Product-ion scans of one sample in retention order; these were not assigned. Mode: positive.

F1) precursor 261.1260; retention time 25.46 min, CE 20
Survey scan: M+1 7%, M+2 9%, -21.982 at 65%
++ [10-40%]: 64.0586 / 96.9876 / 151.9318 / 196.7827 / 225.1355
+++ [above 40% of base peak]: 51.9393 / 55.9356 / 120.9513 / 122.9437 / 174.0060 / 200.7685 / 204.9749

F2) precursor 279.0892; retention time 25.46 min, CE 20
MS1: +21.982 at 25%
++ [10-40%]: 95.0029 / 97.9734 / 114.9568 / 114.9802 / 136.9497 / 149.9721 / 159.9530 / 160.9859 / 176.9845 / 178.9737 / 199.9943 / 202.9924
+++ [above 40% of base peak]: 41.0377 / 55.9337 / 56.9412 / 117.9331 / 135.9429 / 158.9715

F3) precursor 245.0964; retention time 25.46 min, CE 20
++ [10-40%]: 42.9969 / 72.9842 / 95.0762 / 146.8146 / 162.9785 / 184.9842 / 215.1298
+++ [above 40% of base peak]: 57.0688 / 71.0897 / 245.0950

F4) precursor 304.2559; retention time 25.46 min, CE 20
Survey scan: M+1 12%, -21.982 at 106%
++ [10-40%]: 172.1865 / 223.0016 / 245.9573 / 278.8904
+++ [above 40% of base peak]: 71.9284 / 106.9274 / 137.1322

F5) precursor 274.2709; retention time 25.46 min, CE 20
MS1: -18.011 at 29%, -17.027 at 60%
+ [below 10%]: 151.0033 / 191.9446 / 205.0385 / 245.7923 / 253.0426
++ [10-40%]: 54.9456 / 113.9612 / 152.9314 / 240.9985 / 255.2498
+++ [above 40% of base peak]: 133.0968 / 194.9901 / 215.1458 / 274.2690

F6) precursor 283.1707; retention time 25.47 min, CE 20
+ [below 10%]: 41.3638 / 43.0320 / 48.8939 / 50.4624
++ [10-40%]: 41.0381 / 43.0533 / 47.0695 / 57.0687 / 71.0861 / 74.0308 / 83.0833 / 111.0791 / 151.1446 / 265.2475
+++ [above 40% of base peak]: 45.0337

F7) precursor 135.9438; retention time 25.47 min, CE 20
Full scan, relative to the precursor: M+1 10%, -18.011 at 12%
+++ [above 40% of base peak]: 47.0024 / 67.7793 / 68.8067 / 85.0247 / 87.6784 / 89.3224

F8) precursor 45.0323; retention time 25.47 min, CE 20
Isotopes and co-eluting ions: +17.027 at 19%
+++ [above 40% of base peak]: 44.0127

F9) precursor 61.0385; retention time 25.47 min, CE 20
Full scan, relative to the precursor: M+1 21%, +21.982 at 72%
++ [10-40%]: 43.1547 / 53.8929
+++ [above 40% of base peak]: 44.9784

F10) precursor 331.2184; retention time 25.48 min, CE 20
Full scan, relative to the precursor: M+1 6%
++ [10-40%]: 47.9119 / 98.0337 / 115.0193 / 142.0547 / 154.0313 / 166.9293 / 331.2192
+++ [above 40% of base peak]: 43.0607 / 52.9385 / 71.9285 / 135.0030 / 148.9210 / 160.9644 / 177.9863 / 208.9529 / 209.9621 / 226.0651 / 271.9962

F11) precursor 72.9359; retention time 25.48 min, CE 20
++ [10-40%]: 48.1756 / 54.1598 / 61.1095
+++ [above 40% of base peak]: 55.9333

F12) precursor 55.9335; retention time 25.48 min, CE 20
++ [10-40%]: 40.3092
+++ [above 40% of base peak]: 55.9340

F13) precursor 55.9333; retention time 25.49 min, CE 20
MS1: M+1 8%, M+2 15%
++ [10-40%]: 48.7116 / 53.0470
+++ [above 40% of base peak]: 55.9354

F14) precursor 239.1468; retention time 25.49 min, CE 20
+ [below 10%]: 75.3692 / 87.2815 / 98.1489 / 98.8727 / 114.8458 / 133.8627 / 142.8952 / 172.3639 / 172.6818 / 214.9062 / 226.6970 / 236.0298
++ [10-40%]: 60.2777 / 180.9847
+++ [above 40% of base peak]: 45.0324

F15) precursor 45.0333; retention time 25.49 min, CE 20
+++ [above 40% of base peak]: 42.2009 / 42.8682

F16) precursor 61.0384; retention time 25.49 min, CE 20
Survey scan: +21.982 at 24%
+++ [above 40% of base peak]: 43.8920 / 54.2998

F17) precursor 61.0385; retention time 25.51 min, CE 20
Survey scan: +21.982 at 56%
+++ [above 40% of base peak]: 51.4092

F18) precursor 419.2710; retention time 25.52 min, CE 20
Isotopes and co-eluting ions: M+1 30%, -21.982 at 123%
+ [below 10%]: 55.9052 / 56.9595 / 66.0284 / 68.8915 / 72.0739 / 81.0731 / 169.8556 / 173.2109 / 181.9950 / 217.9561 / 228.1808 / 240.1867 / 272.8030 / 301.3688
++ [10-40%]: 160.0383 / 263.9402 / 306.2108
+++ [above 40% of base peak]: 419.2701

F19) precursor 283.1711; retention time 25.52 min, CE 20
+ [below 10%]: 49.7305 / 55.2677 / 55.5672 / 77.3027 / 83.5370 / 83.9858 / 85.1160 / 99.7687 / 125.1461 / 135.0309
++ [10-40%]: 73.0268 / 73.0663 / 83.0864 / 89.0584 / 123.1147 / 239.1447 / 242.1571
+++ [above 40% of base peak]: 45.0323

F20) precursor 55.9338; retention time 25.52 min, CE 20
+++ [above 40% of base peak]: 55.9374

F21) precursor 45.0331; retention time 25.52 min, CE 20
+++ [above 40% of base peak]: 43.0166

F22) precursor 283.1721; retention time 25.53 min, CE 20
+ [below 10%]: 41.5256 / 42.7397 / 43.2839 / 55.2560 / 62.6972 / 66.8174 / 73.3081 / 75.0013 / 81.3791 / 85.1537
++ [10-40%]: 41.0380 / 67.0527 / 90.0668 / 120.9532
+++ [above 40% of base peak]: 45.0320 / 57.0692

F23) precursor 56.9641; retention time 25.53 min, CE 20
+++ [above 40% of base peak]: 44.3513 / 45.0913 / 45.2540 / 47.2938 / 51.2448

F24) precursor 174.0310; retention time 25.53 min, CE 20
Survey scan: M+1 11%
+++ [above 40% of base peak]: 42.4709 / 43.8399 / 44.6439 / 48.7511 / 65.1323 / 73.7083 / 83.0321 / 89.3700 / 102.5668 / 117.6827 / 137.0639 / 169.2458

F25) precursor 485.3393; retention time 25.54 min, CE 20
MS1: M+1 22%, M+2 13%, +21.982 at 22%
++ [10-40%]: 177.8293 / 194.9701 / 208.9119 / 213.8892 / 217.9236 / 223.0204 / 277.2706 / 321.1539 / 353.8771 / 365.8987 / 380.1992
+++ [above 40% of base peak]: 45.0342 / 105.0422 / 121.0620 / 187.8984 / 269.8718 / 272.1518 / 325.2114

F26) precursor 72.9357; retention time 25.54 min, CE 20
++ [10-40%]: 42.2744 / 43.9951 / 52.1352 / 59.5081 / 63.5025
+++ [above 40% of base peak]: 55.9333 / 55.9475

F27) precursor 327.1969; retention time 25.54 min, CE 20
+ [below 10%]: 65.0182 / 86.9148 / 105.9174 / 114.0387 / 157.8309 / 166.0548 / 166.9147 / 170.0359 / 205.1150 / 214.1764 / 274.2587 / 297.7997
++ [10-40%]: 132.9034 / 176.0374 / 192.9372 / 223.0137 / 233.1871
+++ [above 40% of base peak]: 45.0330

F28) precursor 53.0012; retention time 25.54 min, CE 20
+++ [above 40% of base peak]: 40.1357 / 40.9222

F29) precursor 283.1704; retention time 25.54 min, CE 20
+ [below 10%]: 42.4053 / 55.3519 / 63.9203 / 69.0455 / 69.3828 / 97.2494 / 100.7034
++ [10-40%]: 43.0176 / 55.0655 / 133.0496 / 176.9899
+++ [above 40% of base peak]: 43.0535 / 44.0492 / 45.0326 / 57.0686

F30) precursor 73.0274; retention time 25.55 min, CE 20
+++ [above 40% of base peak]: 40.4310 / 41.7122 / 44.5798 / 45.1589 / 58.9541 / 60.4050 / 60.9781

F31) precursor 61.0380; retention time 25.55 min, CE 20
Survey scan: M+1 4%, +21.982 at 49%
+++ [above 40% of base peak]: 50.6658

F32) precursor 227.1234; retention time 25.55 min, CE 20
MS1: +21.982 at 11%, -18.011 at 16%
++ [10-40%]: 136.1234 / 140.0685 / 145.1549 / 157.1406 / 161.8208 / 173.8072 / 205.1848
+++ [above 40% of base peak]: 45.0426 / 46.0654 / 70.9574

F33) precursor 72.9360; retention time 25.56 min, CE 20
++ [10-40%]: 47.6284 / 49.0049 / 50.2728 / 55.1182 / 58.5998 / 70.5978
+++ [above 40% of base peak]: 55.9336

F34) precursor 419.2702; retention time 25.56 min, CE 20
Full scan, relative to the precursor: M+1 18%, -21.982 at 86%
+ [below 10%]: 61.0456 / 67.9735 / 76.8721 / 86.0728 / 94.0994 / 120.1335 / 134.9962 / 139.8380 / 210.8222 / 248.1041 / 348.6690 / 370.8944 / 401.8568 / 415.7563
++ [10-40%]: 186.8910 / 321.9905
+++ [above 40% of base peak]: 419.2687

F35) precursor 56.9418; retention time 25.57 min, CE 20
+++ [above 40% of base peak]: 46.2896 / 51.3844 / 53.6969 / 54.0037

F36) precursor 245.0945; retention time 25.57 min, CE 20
++ [10-40%]: 42.3992 / 47.3133 / 52.6449 / 61.0702 / 73.4279 / 73.4643 / 79.1907 / 85.1102 / 92.6929 / 97.9870 / 112.3298 / 116.1295
+++ [above 40% of base peak]: 43.0536 / 58.0718 / 81.0673 / 149.9240 / 209.8699 / 245.0958

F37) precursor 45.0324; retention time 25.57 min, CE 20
+++ [above 40% of base peak]: 44.0306 / 44.1840

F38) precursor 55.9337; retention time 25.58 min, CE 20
++ [10-40%]: 43.8587
+++ [above 40% of base peak]: 55.9331

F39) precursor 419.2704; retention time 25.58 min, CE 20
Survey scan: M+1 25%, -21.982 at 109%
+ [below 10%]: 43.0536 / 139.0139 / 143.0155 / 143.8776 / 144.8256 / 164.1604 / 171.8237 / 190.9703 / 225.0530 / 260.9363 / 296.7590
++ [10-40%]: 262.9770 / 307.8198 / 311.2903 / 359.0783 / 359.2166
+++ [above 40% of base peak]: 133.0996 / 419.2720

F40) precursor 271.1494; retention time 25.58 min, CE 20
++ [10-40%]: 54.0199 / 98.9446 / 113.1275 / 137.9080 / 197.0253 / 204.7978 / 223.8521
+++ [above 40% of base peak]: 207.0708 / 210.9541 / 254.2419

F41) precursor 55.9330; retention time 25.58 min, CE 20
++ [10-40%]: 52.3988
+++ [above 40% of base peak]: 55.9333

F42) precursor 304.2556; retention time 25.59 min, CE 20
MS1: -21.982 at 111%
++ [10-40%]: 52.9132 / 62.0146 / 168.0700 / 196.9944 / 197.8999 / 230.0412 / 251.2457 / 276.9514 / 277.2680 / 281.1364
+++ [above 40% of base peak]: 72.9361 / 138.0468 / 164.9200

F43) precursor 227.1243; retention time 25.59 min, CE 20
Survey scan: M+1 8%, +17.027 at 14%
++ [10-40%]: 45.0090 / 45.0320 / 56.0275 / 58.9541 / 96.8948 / 119.9131 / 132.0468 / 149.8929 / 211.7498 / 212.9040 / 224.7513
+++ [above 40% of base peak]: 126.0519 / 174.9756

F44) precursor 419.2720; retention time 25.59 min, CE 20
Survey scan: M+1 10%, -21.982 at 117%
+ [below 10%]: 52.0195 / 99.0823 / 155.8468 / 182.1774 / 229.2790 / 275.0088 / 295.0287 / 300.0769 / 318.2089 / 319.7668 / 342.3353 / 373.1468 / 379.9817
++ [10-40%]: 61.0394 / 83.0197 / 312.2958 / 359.2154
+++ [above 40% of base peak]: 419.2723

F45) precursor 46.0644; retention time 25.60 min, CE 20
+++ [above 40% of base peak]: 40.0541 / 44.2593

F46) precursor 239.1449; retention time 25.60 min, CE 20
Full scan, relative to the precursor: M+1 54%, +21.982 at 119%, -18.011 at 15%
+ [below 10%]: 41.9806 / 51.0716 / 79.0369 / 111.9004 / 132.9405 / 134.8939 / 176.1899
++ [10-40%]: 154.1230
+++ [above 40% of base peak]: 45.0326

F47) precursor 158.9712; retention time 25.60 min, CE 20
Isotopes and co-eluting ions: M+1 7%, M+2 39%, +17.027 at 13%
++ [10-40%]: 58.8998 / 111.0475 / 114.1562 / 139.0733 / 143.8211
+++ [above 40% of base peak]: 55.9335 / 56.9416 / 70.9545

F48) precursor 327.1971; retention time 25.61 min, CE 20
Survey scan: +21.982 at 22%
++ [10-40%]: 44.0170 / 45.9508 / 145.9779 / 185.1723 / 194.2291 / 224.0320 / 236.2037 / 237.9073 / 247.2087 / 267.7849 / 284.6842 / 306.0141
+++ [above 40% of base peak]: 45.0331 / 132.9039 / 160.9085 / 227.9485 / 265.9880

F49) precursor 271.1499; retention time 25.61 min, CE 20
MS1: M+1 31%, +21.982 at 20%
++ [10-40%]: 53.9310 / 83.0565 / 122.0412 / 152.9303
+++ [above 40% of base peak]: 130.9759 / 141.9536

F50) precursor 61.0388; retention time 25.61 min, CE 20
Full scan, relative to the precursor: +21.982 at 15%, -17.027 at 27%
+++ [above 40% of base peak]: 44.8973

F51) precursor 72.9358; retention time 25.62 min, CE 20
++ [10-40%]: 48.3677 / 53.3107 / 62.7919
+++ [above 40% of base peak]: 55.9331 / 56.9335

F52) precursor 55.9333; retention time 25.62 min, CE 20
+ [below 10%]: 40.6812 / 43.5262 / 46.1529 / 46.4373 / 48.0371
+++ [above 40% of base peak]: 55.9331

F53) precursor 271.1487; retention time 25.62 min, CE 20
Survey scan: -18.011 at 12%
++ [10-40%]: 68.0280 / 68.9893 / 114.8997 / 134.8984 / 197.0827 / 214.7611 / 256.8143
+++ [above 40% of base peak]: 57.0369 / 212.9067

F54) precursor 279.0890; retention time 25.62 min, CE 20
++ [10-40%]: 41.0387 / 115.9638 / 118.9412 / 160.9625 / 163.9099 / 176.9835 / 176.9964 / 178.9754 / 204.9872 / 238.0118 / 238.0503
+++ [above 40% of base peak]: 53.0381 / 55.9332 / 100.9669 / 158.9710 / 172.9851 / 201.0455 / 279.0889

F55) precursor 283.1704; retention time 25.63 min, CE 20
+ [below 10%]: 41.0380 / 43.0172 / 43.0534 / 44.7205 / 55.0535 / 63.6203 / 67.8803 / 69.0688 / 133.9862 / 161.9810 / 162.0149 / 248.2365
++ [10-40%]: 44.0133 / 81.0678 / 151.0944 / 175.9185
+++ [above 40% of base peak]: 45.0328 / 57.0684

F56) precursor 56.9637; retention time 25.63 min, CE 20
+++ [above 40% of base peak]: 42.4053 / 46.3924 / 54.5224

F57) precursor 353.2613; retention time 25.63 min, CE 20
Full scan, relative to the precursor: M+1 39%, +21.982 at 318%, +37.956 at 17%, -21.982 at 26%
++ [10-40%]: 48.9180 / 74.9876 / 112.0069 / 160.2093 / 201.0387 / 226.8936 / 231.7417 / 254.8033 / 329.6537 / 331.1451 / 348.2641
+++ [above 40% of base peak]: 41.0381 / 61.0431 / 121.0608

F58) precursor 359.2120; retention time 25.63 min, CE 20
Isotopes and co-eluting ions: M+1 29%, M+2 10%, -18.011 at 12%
++ [10-40%]: 101.0065 / 118.0479 / 128.9871 / 153.1003 / 172.8801 / 211.0002 / 234.8144 / 243.2117 / 283.3518 / 284.9441
+++ [above 40% of base peak]: 61.0404 / 179.9130 / 184.9419 / 191.0916 / 220.9695 / 294.8958 / 318.9407 / 359.2170

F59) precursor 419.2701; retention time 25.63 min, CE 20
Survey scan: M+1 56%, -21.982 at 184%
+ [below 10%]: 221.8202 / 242.2714 / 251.8365 / 259.2330 / 342.0504 / 348.6690 / 371.6515 / 375.0955
++ [10-40%]: 61.0396 / 203.8742 / 359.2151 / 361.8042
+++ [above 40% of base peak]: 419.2708

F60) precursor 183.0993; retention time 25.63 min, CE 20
+++ [above 40% of base peak]: 82.0725 / 90.9938 / 99.9713 / 176.0022 / 177.9153 / 179.1060

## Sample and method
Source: Homo sapiens
Mass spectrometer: Bruker TIMS tof MS
Sample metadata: extract: untreated raw urine; material: urine; factor: Metabolite peak Area; chromatography: Reversed phase; Bruker Intensity Solo 1.8 C18-2 (2.1 × 100 mm 1.8 μm 90 Å); sample source: Urine
Project: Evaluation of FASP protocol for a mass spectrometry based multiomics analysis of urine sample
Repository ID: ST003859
